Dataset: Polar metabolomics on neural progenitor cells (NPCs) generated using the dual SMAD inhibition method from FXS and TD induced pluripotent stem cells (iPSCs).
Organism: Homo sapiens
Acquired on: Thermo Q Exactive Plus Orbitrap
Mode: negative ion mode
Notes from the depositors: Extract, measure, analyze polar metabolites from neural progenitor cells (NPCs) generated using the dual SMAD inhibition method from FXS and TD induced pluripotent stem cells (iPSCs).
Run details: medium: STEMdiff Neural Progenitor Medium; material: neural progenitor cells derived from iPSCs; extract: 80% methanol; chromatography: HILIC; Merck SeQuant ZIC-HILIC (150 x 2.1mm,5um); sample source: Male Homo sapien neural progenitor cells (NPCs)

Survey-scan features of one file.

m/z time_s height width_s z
122.035 424 3.2e6 61 1
121.051 424 3.1e6 46 -
81.044 424 3.0e6 24 -
287.052 430 1.4e6 14 1
135.029 431 1.7e7 14 1
81.044 434 2.4e6 9 1
82.040 434 1.6e6 24 -
142.997 438 2.7e6 9 -
99.007 438 2.3e6 9 -
111.007 438 1.6e6 13 -
270.946 441 1.5e6 9 1
245.043 441 5.0e6 10 1
106.040 443 3.9e7 27 -
91.029 443 4.9e6 10 -
148.050 443 4.3e6 13 -
122.035 443 3.6e6 13 -
136.050 443 3.6e6 26 -
92.024 443 3.5e6 17 -
105.044 443 2.7e6 4 -
135.029 444 1.7e7 9 1
111.007 444 3.1e6 24 -
80.915 444 1.4e6 10 -
239.003 446 1.4e6 7 -
217.048 447 2.2e7 13 1
285.045 447 1.2e7 9 1
208.934 447 7.3e6 16 -
181.071 447 5.6e6 11 1
210.931 447 3.2e6 13 -
284.049 447 3.1e6 8 -
286.912 447 3.0e6 21 -
363.023 447 1.9e6 7 1
207.067 448 1.3e6 13 -
128.034 450 2.8e6 7 -
130.888 451 1.0e7 20 1
128.891 451 8.9e6 20 1
92.927 451 8.6e6 14 -
94.924 453 6.3e6 23 -
330.919 453 3.6e6 19 1
312.908 453 3.3e6 19 1
258.921 453 2.3e6 17 -
